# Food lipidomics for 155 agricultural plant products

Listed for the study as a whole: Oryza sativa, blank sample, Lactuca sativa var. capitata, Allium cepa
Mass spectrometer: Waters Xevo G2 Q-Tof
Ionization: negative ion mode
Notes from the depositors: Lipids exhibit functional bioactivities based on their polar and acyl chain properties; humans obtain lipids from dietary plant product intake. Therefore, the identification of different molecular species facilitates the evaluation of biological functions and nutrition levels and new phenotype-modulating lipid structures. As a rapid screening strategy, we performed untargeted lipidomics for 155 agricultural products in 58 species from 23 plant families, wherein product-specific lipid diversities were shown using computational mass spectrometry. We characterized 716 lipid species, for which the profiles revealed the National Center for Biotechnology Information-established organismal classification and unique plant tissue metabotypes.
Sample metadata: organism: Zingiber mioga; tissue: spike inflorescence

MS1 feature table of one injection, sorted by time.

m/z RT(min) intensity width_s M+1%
937.6185 4.25 1.1e3 6 -
299.2046 4.25 5.4e2 8 -
812.5784 4.25 4.7e2 8 -
1454.0154 4.25 2.9e2 6 -
863.5731 4.27 1.1e3 8 -
670.4605 4.27 5.9e2 17 -
1014.6425 4.27 2.7e2 5 -
841.5633 4.28 3.5e2 7 -
792.5288 4.30 1.0e3 10 -
1050.6878 4.30 9.0e2 6 -
740.5252 4.30 7.3e2 7 -
815.5199 4.30 3.2e2 5 -
1044.6881 4.32 1.1e3 7 92
100.9339 4.32 1.0e3 10 -
1051.7095 4.32 7.8e2 6 -
467.4491 4.32 7.4e2 8 -
845.5677 4.32 6.4e2 14 74
734.4688 4.32 5.8e2 4 -
1007.6293 4.32 4.8e2 10 -
777.5426 4.32 2.8e2 7 -
1068.6680 4.32 2.7e2 6 -
915.5951 4.35 3.8e2 10 -
795.5601 4.36 7.5e2 7 -
844.5717 4.38 3.8e2 10 -
109.0427 4.40 8.3e2 20 -
778.5600 4.40 7.4e2 8 -
1071.7107 4.40 7.3e2 7 -
1301.8074 4.40 4.0e2 6 -
870.5743 4.40 3.0e2 13 -
1299.7795 4.42 1.1e3 5 -
842.5872 4.42 6.5e2 17 -
979.6127 4.44 1.0e3 7 -
1006.6383 4.44 8.4e2 11 61
1035.6824 4.44 4.2e2 7 -
191.0236 4.44 2.8e2 11 -
796.5492 4.45 8.3e2 4 -
1082.7103 4.45 4.8e2 8 -
698.4932 4.45 4.7e2 12 -
916.6476 4.47 7.2e2 15 -
819.5803 4.47 4.8e2 6 -
1564.1386 4.47 4.3e2 7 -
1455.0381 4.47 3.9e2 7 -
918.5520 4.47 2.8e2 3 -
748.5822 4.48 1.1e3 5 -
693.4459 4.48 8.7e2 18 -
1059.7049 4.48 7.1e2 9 -
100.9318 4.48 6.5e2 6 -
144.8829 4.48 5.3e2 20 -
872.5721 4.48 4.8e2 9 -
466.4303 4.49 8.7e2 6 -
940.6615 4.49 7.4e2 6 -
1562.1432 4.49 2.7e2 7 78
158.9749 4.50 1.1e3 19 -
1016.6672 4.50 9.2e2 5 -
1052.7027 4.50 8.7e2 8 -
1071.7261 4.50 4.6e2 6 -
320.7162 4.50 3.2e2 8 -
1576.1823 4.52 1.0e3 5 -
866.5666 4.52 9.9e2 8 67
845.6015 4.52 5.4e2 10 -
932.6311 4.52 4.5e2 10 -
909.6135 4.52 3.8e2 6 -
890.6035 4.52 2.7e2 8 -
808.5712 4.55 8.8e2 5 -
1054.6930 4.57 1.1e3 8 -
1026.6757 4.57 9.8e2 12 -
872.5928 4.57 4.6e2 8 -
123.0615 4.57 3.6e2 8 -
1015.6757 4.60 4.5e2 10 -
1061.7311 4.60 4.0e2 8 -
1590.1508 4.60 3.6e2 8 -
847.5876 4.62 8.0e2 8 -
742.5367 4.62 7.0e2 6 -
1037.7091 4.64 1.0e3 6 -
1072.7276 4.64 7.4e2 8 74
1055.6970 4.64 3.6e2 6 91
806.5850 4.65 5.5e2 6 -
691.4382 4.65 4.6e2 3 -
1098.7404 4.65 4.3e2 16 -
1301.8209 4.65 4.1e2 4 121
824.5407 4.65 3.3e2 6 -
1086.7186 4.65 3.0e2 12 -
985.6045 4.65 2.8e2 7 -
818.5607 4.66 8.3e2 5 -
912.5917 4.66 7.3e2 5 -
752.6114 4.66 5.5e2 4 -
822.5635 4.66 5.1e2 14 -
925.6473 4.66 4.1e2 3 -
791.5547 4.67 1.0e3 4 -
1058.7088 4.67 8.5e2 17 -
598.5177 4.67 8.1e2 4 -
833.6051 4.67 7.3e2 4 -
1192.8046 4.67 5.0e2 6 69
793.5543 4.67 4.9e2 3 -
1052.7027 4.69 6.2e2 5 -
1084.7172 4.70 7.4e2 18 79
762.5927 4.70 6.2e2 5 -
844.5954 4.70 5.9e2 10 -
817.6254 4.70 3.9e2 3 -
673.4818 4.71 1.1e3 11 -
